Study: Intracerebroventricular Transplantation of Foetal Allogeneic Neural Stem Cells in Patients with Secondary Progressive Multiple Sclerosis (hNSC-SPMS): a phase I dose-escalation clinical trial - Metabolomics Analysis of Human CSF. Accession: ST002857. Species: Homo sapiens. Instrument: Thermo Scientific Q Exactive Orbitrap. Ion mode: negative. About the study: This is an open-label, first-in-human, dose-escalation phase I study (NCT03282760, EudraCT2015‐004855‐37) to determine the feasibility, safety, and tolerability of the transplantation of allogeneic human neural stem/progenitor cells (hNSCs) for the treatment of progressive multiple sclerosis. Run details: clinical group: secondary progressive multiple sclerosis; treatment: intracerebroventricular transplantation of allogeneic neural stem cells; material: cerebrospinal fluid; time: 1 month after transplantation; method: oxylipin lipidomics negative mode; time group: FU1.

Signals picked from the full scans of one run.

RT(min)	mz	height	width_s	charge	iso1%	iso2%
3.11	251.126	1.9e4	6	-	-	-
3.13	239.092	8.6e4	2	-	-	-
3.13	195.102	3.2e4	3	-	-	-
3.14	249.113	5.3e4	5	-	-	-
3.15	127.038	2.1e4	3	-	-	-
3.17	218.119	2.3e4	3	-	-	-
3.18	127.038	2.1e4	3	-	-	-
3.18	259.119	2.0e4	5	-	-	-
3.21	223.134	2.3e5	3	1	14	-
3.21	195.138	1.9e4	3	-	-	-
3.22	315.181	7.2e4	3	1	20	-
3.22	215.165	5.6e4	11	-	-	-
3.23	209.154	1.6e5	3	1	14	-
3.23	253.144	8.2e4	3	1	16	-
3.23	321.132	2.9e4	3	-	-	-
3.23	271.192	2.2e4	12	-	-	-
3.24	118.926	4.8e4	2	-	-	-
3.24	204.940	2.7e4	67	-	-	-
3.27	300.026	6.3e4	6	-	-	-
3.27	301.023	4.8e4	6	-	-	-
3.27	427.032	3.0e4	3	-	-	-
3.28	193.086	1.4e5	3	-	-	-
3.28	255.055	5.3e4	2	-	-	-
3.28	209.067	4.6e4	75	-	-	-
3.28	403.946	1.1e5	3	1	23	45
3.28	359.022	5.6e4	3	-	-	-
3.28	684.036	5.5e4	2	1	58	-
3.29	316.057	2.3e5	2	-	-	-
3.29	434.991	1.3e5	2	1	29	-
3.29	301.040	1.1e5	2	-	-	-
3.29	227.165	1.0e5	7	1	14	-
3.29	413.975	9.6e4	2	-	-	-
3.29	292.015	9.3e4	2	-	-	-
3.29	371.975	9.2e4	2	-	-	-
3.29	370.977	8.7e4	2	-	-	-
3.29	293.013	6.2e4	2	-	-	-
3.29	372.973	5.9e4	2	1	34	-
3.29	446.994	4.7e4	2	-	-	-
3.29	358.014	4.5e4	2	-	-	-
3.29	507.031	4.5e4	1	-	-	-
3.29	399.010	4.2e4	2	-	-	-
3.29	377.004	4.1e4	2	-	-	-
3.29	282.995	3.8e4	2	-	-	-
3.29	383.033	3.6e4	2	-	-	-
3.29	405.089	3.5e4	2	-	-	-
3.29	409.932	2.9e4	2	-	-	-
3.29	368.977	2.8e4	2	-	-	-
3.29	559.996	2.8e4	3	-	-	-
3.29	367.033	2.7e4	2	-	-	-
3.29	223.374	2.7e4	3	-	-	-
3.29	438.965	2.6e4	1	-	-	-
3.29	410.930	2.5e4	2	-	-	-
3.29	439.963	2.4e4	1	-	-	-
3.29	355.029	2.3e4	3	-	-	-
3.29	270.216	2.1e4	72	-	-	-
3.29	343.052	2.0e4	2	-	-	-
3.29	345.032	2.0e4	3	-	-	-
3.29	335.042	1.9e4	2	-	-	-
3.29	385.024	2.8e5	2	1	22	14
3.29	320.033	2.6e5	3	1	11	-
3.29	287.045	1.8e5	3	-	-	-
3.29	375.024	1.6e5	3	1	22	12
3.29	357.015	1.4e5	2	-	-	-
3.29	301.006	1.3e5	2	-	-	-
3.29	686.012	1.2e5	2	1	49	27
3.29	272.992	1.1e5	2	-	-	-
3.29	154.946	1.1e5	2	-	-	-
3.29	208.975	1.1e5	2	-	-	-
3.29	418.962	1.0e5	2	-	-	-
3.29	527.021	1.0e5	2	1	47	22
3.29	321.030	9.5e4	2	-	-	-
3.29	421.084	9.4e4	2	-	-	-
3.29	454.981	9.4e4	1	1	42	-
3.29	227.986	9.3e4	3	-	-	-
3.29	228.983	7.0e4	2	-	-	-
3.29	245.996	7.0e4	3	-	-	-
3.29	420.958	6.9e4	2	1	41	-
3.29	400.989	6.7e4	2	-	-	-
3.29	461.960	5.8e4	2	-	-	-
3.29	364.931	5.6e4	1	-	-	-
3.29	436.970	5.6e4	1	-	-	-
3.29	397.003	5.5e4	2	-	-	-
3.29	730.179	5.4e4	143	-	-	-
3.29	246.994	5.4e4	2	-	-	-
3.29	453.012	5.0e4	2	-	-	-
3.29	385.012	4.9e4	2	-	-	-
3.29	407.006	4.7e4	2	-	-	-
3.29	215.004	4.5e4	2	-	-	-
3.29	431.031	3.9e4	3	-	-	-
3.29	487.948	3.6e4	3	-	-	-
3.29	416.962	3.6e4	2	-	-	-
3.29	561.975	3.6e4	2	-	-	-
3.29	405.053	3.4e4	2	-	-	-
3.29	393.053	3.3e4	2	-	-	-
3.29	468.976	3.3e4	2	-	-	-
3.29	486.950	3.0e4	2	-	-	-
3.29	463.957	3.0e4	2	-	-	-
3.29	359.002	2.8e4	2	-	-	-
3.29	283.086	2.8e4	3	-	-	-
3.29	280.988	2.5e4	3	-	-	-
3.29	228.966	2.4e4	2	-	-	-
3.29	200.858	2.4e4	79	-	-	-
3.29	359.084	2.3e4	6	-	-	-
3.29	302.005	2.2e4	1	-	-	-
3.29	408.933	2.1e4	2	-	-	-
3.29	488.946	2.1e4	2	-	-	-
3.29	288.044	2.1e4	2	-	-	-
3.29	397.980	2.0e4	1	-	-	-
3.29	457.965	1.9e4	2	-	-	-
3.30	419.960	1.1e5	3	-	-	-
3.30	159.978	3.3e4	80	-	-	-
3.30	405.027	3.2e4	2	-	-	-
3.30	210.955	2.6e4	3	-	-	-
3.30	415.014	2.6e4	3	-	-	-
3.31	240.064	5.5e4	16	-	-	-
3.31	261.098	2.6e4	12	-	-	-
3.32	136.893	2.3e4	4	-	-	-
3.34	177.091	3.0e4	5	-	-	-
3.34	285.207	2.5e4	7	-	-	-
3.37	329.233	1.8e5	3	1	22	-
3.38	269.212	1.1e5	149	-	-	-
3.39	162.893	1.5e5	175	-	-	-
3.39	203.060	9.8e4	74	-	-	-
3.39	159.975	8.7e4	72	-	-	-
3.39	375.024	1.8e5	3	-	-	-
3.39	582.141	1.2e5	139	-	-	-
3.39	583.138	8.8e4	85	-	-	-
3.40	224.672	2.8e5	3	-	-	-
3.40	243.035	2.8e5	2	-	-	-
3.40	464.113	2.4e5	172	-	-	-
3.40	218.982	2.4e5	106	-	-	-
3.40	277.034	2.3e5	2	-	-	-
3.40	206.996	2.2e5	3	-	-	-
3.40	239.671	1.9e5	3	-	-	-
3.40	357.014	1.8e5	3	-	-	-
3.40	164.926	1.5e5	92	-	-	-
3.40	535.037	1.5e5	3	-	-	-
3.40	146.922	9.8e4	151	-	-	-
3.40	275.036	2.8e5	4	-	-	-
3.40	192.980	2.2e5	2	-	-	-
3.40	307.047	1.5e5	3	-	-	-
3.40	185.118	1.2e5	11	-	-	-
3.40	135.045	1.1e5	3	-	-	-
3.40	118.961	1.0e5	3	-	-	-
3.41	221.048	2.9e5	2	-	-	-
3.41	224.676	1.7e5	3	-	-	-
3.41	284.085	1.7e5	3	-	-	-
3.41	510.119	1.5e5	20	-	-	-
3.41	384.950	1.2e5	4	-	-	-
3.41	530.042	8.5e4	3	-	-	-
3.42	381.966	1.8e5	3	-	-	-
3.42	351.034	1.8e5	3	-	-	-
3.42	222.318	1.4e5	2	-	-	-
3.42	150.987	1.2e5	3	-	-	-
3.42	729.179	1.1e5	144	-	-	-
3.42	465.111	8.6e4	4	-	-	-
3.42	355.028	2.6e5	5	-	-	-
3.43	224.379	1.6e5	2	-	-	-
3.43	373.953	1.5e5	6	-	-	-
3.43	342.982	1.4e5	3	-	-	-
3.43	203.059	1.2e5	9	-	-	-
3.43	600.026	9.1e4	2	-	-	-
3.43	463.234	1.9e5	6	-	-	-
3.43	192.980	1.1e5	2	-	-	-
3.43	126.055	7.3e4	59	-	-	-
3.43	161.893	4.7e4	25	-	-	-
3.44	285.082	1.0e5	1	-	-	-
3.44	583.138	9.8e4	35	-	-	-
3.44	156.894	7.7e4	26	-	-	-
3.44	134.893	7.3e4	6	-	-	-
3.44	148.050	5.7e4	3	-	-	-
3.44	222.219	4.5e4	3	-	-	-
3.44	124.050	4.1e4	6	-	-	-
3.44	655.160	2.7e5	186	-	-	-
3.44	173.081	7.8e4	3	-	-	-
3.44	169.097	7.5e4	1	-	-	-
3.44	430.006	6.4e4	2	-	-	-
3.44	118.925	5.8e4	3	-	-	-
3.44	185.081	4.0e4	5	-	-	-
3.44	199.097	3.9e4	10	-	-	-
3.45	581.141	2.2e5	189	-	-	-
3.45	297.993	1.4e5	3	-	-	-
3.45	131.070	6.5e4	37	-	-	-
3.45	232.997	6.5e4	5	-	-	-
3.45	141.066	5.9e4	25	-	-	-
3.45	658.158	4.9e4	5	-	-	-
3.45	160.892	8.1e4	25	-	-	-
3.45	147.920	6.4e4	16	-	-	-
3.45	375.950	5.4e4	3	-	-	-
3.45	645.130	4.6e4	3	-	-	-
3.45	117.018	3.4e4	2	-	-	-
3.46	593.122	9.8e4	33	-	-	-
3.46	173.117	7.2e4	36	-	-	-
3.46	108.044	6.0e4	3	-	-	-
3.46	159.102	4.9e4	28	-	-	-
3.46	134.035	4.9e4	3	-	-	-
3.46	127.039	3.7e4	4	-	-	-
3.46	269.034	3.7e4	3	-	-	-
3.46	499.090	9.3e4	25	-	-	-
3.46	302.985	5.8e4	2	-	-	-
3.46	150.988	3.7e4	3	-	-	-
3.46	304.914	3.6e4	3	-	-	-
3.47	243.160	2.1e5	3	-	-	-
3.47	656.160	1.6e5	144	-	-	-
3.47	573.109	3.4e4	16	-	-	-
3.47	744.141	3.2e4	9	1	71	-
3.47	136.050	2.7e4	4	-	-	-
3.47	382.949	2.5e4	3	-	-	-
3.47	238.672	1.5e5	2	-	-	-
3.47	123.901	3.3e4	9	-	-	-
3.47	152.977	3.1e4	12	-	-	-
3.47	374.953	3.0e4	2	-	-	-
3.47	647.129	2.5e4	15	-	-	-
3.47	179.070	2.4e4	8	-	-	-
3.47	149.060	2.1e4	8	-	-	-
3.47	150.055	2.0e4	20	-	-	-
3.47	155.070	2.0e4	34	-	-	-
3.47	646.131	1.9e4	15	-	-	-
3.48	113.071	2.6e5	10	-	-	-
3.48	159.893	6.9e4	25	-	-	-
3.48	551.148	4.8e4	24	-	-	-
3.48	222.318	3.0e4	4	-	-	-
3.48	163.087	2.6e4	36	-	-	-
3.48	329.901	2.0e4	2	-	-	-
3.49	285.126	8.4e4	4	-	-	-
3.49	346.054	6.1e4	3	-	-	-
3.49	118.925	6.0e4	2	-	-	-
3.49	494.110	6.0e4	3	-	-	-
3.49	199.940	4.0e4	15	-	-	-
3.49	215.009	3.7e4	10	-	-	-
3.49	195.113	2.8e4	5	-	-	-
3.49	213.113	2.7e4	10	-	-	-
3.49	179.082	2.2e4	37	-	-	-
3.49	158.977	1.0e5	36	-	-	-
3.49	201.076	2.4e4	10	-	-	-
3.49	671.100	2.1e4	13	-	-	-
3.49	119.024	1.8e4	4	-	-	-
3.50	149.936	7.2e4	21	-	-	-
3.50	132.055	3.7e4	5	-	-	-
3.50	137.034	2.3e4	32	-	-	-
3.50	146.081	2.2e4	18	-	-	-
3.50	190.011	2.1e4	10	-	-	-
3.50	111.007	2.0e4	29	-	-	-
3.50	106.040	6.7e4	52	-	-	-
3.50	178.098	6.6e4	36	-	-	-
3.50	125.034	3.2e4	56	-	-	-
3.50	197.093	2.6e4	22	-	-	-
3.50	156.998	2.6e4	8	-	-	-
3.50	145.061	2.2e4	11	-	-	-
3.50	358.014	2.2e4	3	-	-	-
3.50	183.102	2.0e4	33	-	-	-
3.51	223.680	3.1e4	2	-	-	-
3.51	154.050	2.5e4	43	-	-	-
3.51	234.911	2.0e4	21	-	-	-
3.51	273.098	2.0e4	19	-	-	-
3.51	353.049	2.0e4	3	-	-	-
3.51	114.018	1.8e4	33	-	-	-
3.51	373.045	2.4e5	3	1	28	16
3.51	191.946	2.4e4	18	-	-	-
3.51	207.931	1.9e4	9	-	-	-
3.52	187.133	9.3e4	8	-	-	-
3.52	231.931	2.6e4	12	-	-	-
3.52	255.122	2.5e4	5	-	-	-
3.52	161.961	1.8e4	12	-	-	-
3.53	180.972	7.2e4	20	-	-	-
3.53	270.207	5.0e4	2	-	-	-
3.53	136.893	2.8e4	14	-	-	-
3.53	127.014	2.6e4	25	-	-	-
3.53	283.192	4.8e4	8	-	-	-
3.53	443.280	2.8e4	2	-	-	-
3.53	145.930	2.5e4	11	-	-	-
3.53	453.205	1.9e4	3	-	-	-
3.54	118.925	5.4e4	6	-	-	-
3.54	146.937	3.0e4	14	-	-	-
3.54	239.903	2.2e4	12	-	-	-
3.54	659.157	2.2e4	21	-	-	-
3.54	178.977	5.3e4	14	-	-	-
3.54	227.128	4.3e4	21	-	-	-
3.55	194.923	2.1e4	19	-	-	-
3.55	498.093	5.7e4	17	-	-	-
3.56	113.071	2.2e5	54	-	-	-
3.56	303.989	6.9e4	19	-	-	-
3.56	146.922	6.6e4	3	-	-	-
3.56	571.111	5.5e4	17	-	-	-
3.56	255.160	3.4e4	5	-	-	-
3.56	222.938	2.3e4	4	-	-	-
3.56	147.055	2.2e4	25	-	-	-
3.57	249.978	1.2e5	16	-	-	-
3.57	431.265	2.5e4	2	-	-	-
3.57	151.087	2.3e4	43	-	-	-
3.57	209.117	2.2e4	7	-	-	-
3.57	191.107	3.7e4	5	-	-	-
3.57	152.071	2.1e4	21	-	-	-
3.57	160.998	1.8e4	33	-	-	-
3.58	459.203	1.3e5	2	1	23	-
3.58	158.892	5.1e4	24	-	-	-
3.58	211.133	4.7e4	6	-	-	-
3.58	144.922	2.4e4	18	-	-	-
3.58	103.919	2.4e4	14	-	-	-
3.58	309.170	2.7e4	3	-	-	-
3.58	208.976	2.3e4	4	-	-	-
3.59	292.995	2.9e4	4	-	-	-
3.59	127.039	2.4e4	6	-	-	-
3.59	271.013	1.8e4	3	-	-	-
3.60	289.937	8.2e4	19	-	-	-
3.60	229.180	3.4e4	4	-	-	-
3.60	683.172	2.1e4	8	-	-	-
3.60	351.034	1.5e5	3	1	20	45
3.60	515.121	1.2e5	3	1	21	-
3.60	361.063	3.8e4	3	-	-	-
3.60	209.154	3.0e4	5	-	-	-
3.60	235.944	2.9e4	13	-	-	-
3.60	505.093	2.7e4	3	-	-	-
3.60	405.089	2.6e4	3	-	-	-
3.60	583.109	2.5e4	1	-	-	-
3.61	315.058	1.1e5	4	-	-	-
3.61	193.926	4.9e4	20	-	-	-
3.61	228.003	2.9e4	4	-	-	-
3.61	267.160	2.5e4	11	-	-	-
3.61	552.149	2.4e4	12	-	-	-
3.61	243.018	3.1e4	4	-	-	-
3.61	204.940	2.6e4	23	-	-	-
3.61	316.057	2.3e4	4	-	-	-
3.62	325.249	6.0e4	3	-	-	-
3.62	118.925	4.8e4	3	-	-	-
3.63	221.082	2.3e5	5	1	12	-
3.63	601.323	6.6e4	3	1	40	-
3.63	289.069	3.2e4	5	-	-	-
3.63	533.239	2.3e4	2	-	-	-
3.64	419.051	4.5e4	3	-	-	-
3.64	427.032	2.4e4	3	-	-	-
3.64	513.283	1.8e4	1	-	-	-
3.64	445.296	1.7e5	3	1	29	-
3.64	146.922	6.4e4	14	-	-	-
3.64	157.050	2.6e4	27	-	-	-
3.66	150.008	1.8e5	3	-	-	-
3.66	187.097	1.0e5	22	-	-	-
3.66	286.064	5.7e4	3	-	-	-
3.66	150.988	5.4e4	2	-	-	-
3.66	150.012	4.8e4	4	-	-	-
3.66	238.678	4.3e4	5	-	-	-
3.66	287.062	4.0e4	3	-	-	-
3.66	533.039	2.2e4	4	-	-	-
3.66	167.019	1.6e5	2	-	-	-
3.66	277.033	3.0e4	3	-	-	-
3.66	251.129	2.8e4	3	-	-	-
3.66	449.151	2.7e4	2	-	-	-
3.66	193.086	2.4e4	3	-	-	-
3.66	168.019	1.9e4	3	-	-	-
3.67	195.138	3.1e5	3	1	13	-
3.67	239.128	1.8e5	2	1	14	-
3.67	223.376	1.5e5	4	-	-	-
3.67	239.445	7.7e4	4	-	-	-
3.67	225.113	6.0e4	3	-	-	-
3.67	116.920	4.2e4	56	-	-	-
3.67	583.256	4.2e4	2	-	-	-
3.67	307.117	3.7e4	2	-	-	-
3.67	401.254	2.4e4	9	-	-	-
3.67	125.096	1.9e4	4	-	-	-
3.68	222.679	1.2e5	3	-	-	-
3.68	311.063	3.2e4	4	-	-	-
3.69	222.684	8.4e4	4	-	-	-
3.69	309.171	4.3e4	2	-	-	-
3.70	451.022	4.2e4	2	1	36	-
3.70	407.280	1.8e4	2	-	-	-
3.71	269.131	8.5e4	4	1	18	-
3.71	273.171	5.3e4	4	-	-	-
3.71	501.204	4.4e4	7	-	-	-
3.72	346.177	2.6e4	2	-	-	-
3.73	329.233	1.9e5	3	1	18	-
3.73	626.107	2.6e4	2	-	-	-
3.73	318.037	2.4e4	17	-	-	-
3.74	301.023	3.0e5	2	-	-	-
3.74	367.029	1.8e5	2	1	24	46
3.74	255.233	1.4e5	112	1	18	-
3.74	241.002	1.2e5	2	-	-	-
3.74	558.119	1.1e5	3	1	32	-
3.74	503.229	9.2e4	2	1	28	-
3.74	301.006	7.8e4	4	1	25	-
3.74	259.013	7.7e4	2	-	-	-
3.74	421.084	7.0e4	2	-	-	-
3.74	284.974	6.2e4	2	-	-	-
3.74	458.174	4.9e4	2	-	-	-
3.74	283.264	4.8e4	4	-	-	-
3.74	323.220	4.1e4	3	-	-	-
3.74	573.365	4.0e4	3	1	47	-
3.74	302.022	3.6e4	2	-	-	-
3.74	669.438	3.5e4	2	-	-	-
3.74	554.125	3.2e4	2	-	-	-
3.74	315.021	3.2e4	3	-	-	-
3.74	345.228	2.8e4	2	-	-	-
3.74	517.244	2.8e4	2	-	-	-
3.74	283.994	2.6e4	3	-	-	-
3.74	127.039	2.4e4	13	-	-	-
3.74	559.088	2.4e4	2	-	-	-
3.74	435.099	2.3e4	1	-	-	-
3.74	225.358	2.0e4	4	-	-	-
3.74	236.912	1.9e4	20	-	-	-
3.74	241.217	1.8e4	21	-	-	-
3.74	357.014	2.5e5	2	1	22	16
